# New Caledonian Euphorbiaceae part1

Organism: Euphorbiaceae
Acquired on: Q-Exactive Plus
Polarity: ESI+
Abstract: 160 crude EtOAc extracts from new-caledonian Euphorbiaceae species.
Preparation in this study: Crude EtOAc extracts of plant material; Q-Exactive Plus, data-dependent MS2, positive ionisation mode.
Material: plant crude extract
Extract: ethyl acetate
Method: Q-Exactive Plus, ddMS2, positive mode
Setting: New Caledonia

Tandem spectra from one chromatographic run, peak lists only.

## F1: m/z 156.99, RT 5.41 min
mass: 74.9380 78.9974 92.9484 97.0078 106.9921 110.0714 115.9641 125.0025 133.9745
Height: 337 22 108 44 118 21 999 157 189

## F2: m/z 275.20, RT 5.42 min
mass: 67.0548 69.0705 79.0547 81.0704 91.0545 93.0702 95.0859 105.0701 107.0857 119.0856 121.1011 131.0855 133.1011 145.1010 147.1167 159.1167 161.1324 275.2005
Height: 240 221 182 370 448 279 299 819 255 670 185 256 999 319 710 254 207 923

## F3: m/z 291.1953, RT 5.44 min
mass: 55.0551 67.0551 79.0550 81.0706 83.0863 91.0549 93.0707 97.1019 105.0705 107.0862 109.1018 117.0704 119.0861 125.0966 131.0860 145.1016 147.0808 291.1966
Height: 637 643 591 957 431 593 502 650 449 461 380 351 999 430 556 509 750 613

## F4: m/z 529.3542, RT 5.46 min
mass: 161.0953 176.1182 238.1246 247.1316 261.1485 262.1556 263.1634 264.1674 289.1803 292.0953 529.3532
Height: 96 109 29 132 48 258 999 71 95 45 672

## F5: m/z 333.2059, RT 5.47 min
mass: 56.0506 60.0454 61.0490 69.0709 74.0611 75.0644 76.0649 81.0708 83.0867 95.0863 121.1022 133.1022 139.0622 167.1003 208.0199 284.2877 333.2062
Height: 22 198 20 27 999 356 79 32 25 32 30 24 21 21 23 45 253

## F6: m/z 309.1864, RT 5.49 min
mass: 69.0707 81.0707 93.0706 95.0864 105.0707 107.0863 119.0862 131.0861 133.1017 145.1014 157.1017 159.1176 171.1174 195.1174 209.1328 263.1805 291.1749 309.1858
Height: 336 546 682 534 999 394 431 464 707 425 535 418 380 387 395 350 392 969

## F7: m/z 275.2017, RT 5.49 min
mass: 55.0552 67.0552 69.0707 81.0708 91.0551 93.0707 95.0863 105.0707 107.0863 119.0863 121.1019 131.0861 133.1018 145.1018 147.1175 151.0396 161.1329 275.2016
Height: 263 276 316 456 460 294 356 999 298 745 217 309 960 346 718 337 224 945

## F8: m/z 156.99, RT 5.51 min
mass: 74.9385 92.9490 97.0084 106.9928 115.9649 116.9736 125.0033 133.9753
Height: 322 110 53 114 999 20 148 195

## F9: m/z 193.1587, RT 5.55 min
mass: 63.8845 69.0705 71.0497 81.0704 93.0702 95.0495 95.0858 105.0702 107.0858 109.0650 109.1013 119.0857 123.1168 133.1012 135.1168 137.0959 175.1481 193.1586
Height: 160 267 229 195 280 317 255 195 395 999 210 289 315 347 542 230 619 812

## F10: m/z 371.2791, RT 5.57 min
mass: 57.0342 57.0706 67.0548 69.0704 71.0861 81.0703 83.0860 85.1017 93.0703 95.0858 97.0652 97.1015 107.0858 109.1015 121.1012 125.0961 135.1168 149.1323
Height: 413 577 407 640 425 876 758 277 240 999 269 558 318 471 559 234 523 337

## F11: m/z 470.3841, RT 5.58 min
mass: 60.0450 67.0549 69.0705 81.0704 83.0860 95.0859 107.0858 109.1014 119.0857 121.1013 133.1014 175.1478 187.1475 189.1635 198.1490 216.1592 280.2628 298.2735
Height: 999 104 137 152 105 220 99 177 123 170 105 146 118 144 229 499 154 100

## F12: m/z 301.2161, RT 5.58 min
mass: 81.0706 93.0705 95.0863 107.0862 109.1019 121.1018 133.1017 135.1174 163.1125 175.1123 187.1122 189.1279 203.1436 227.1445 241.1958 259.2064 283.2065 301.2162
Height: 93 147 111 203 112 159 139 224 170 164 118 117 142 138 183 999 184 465
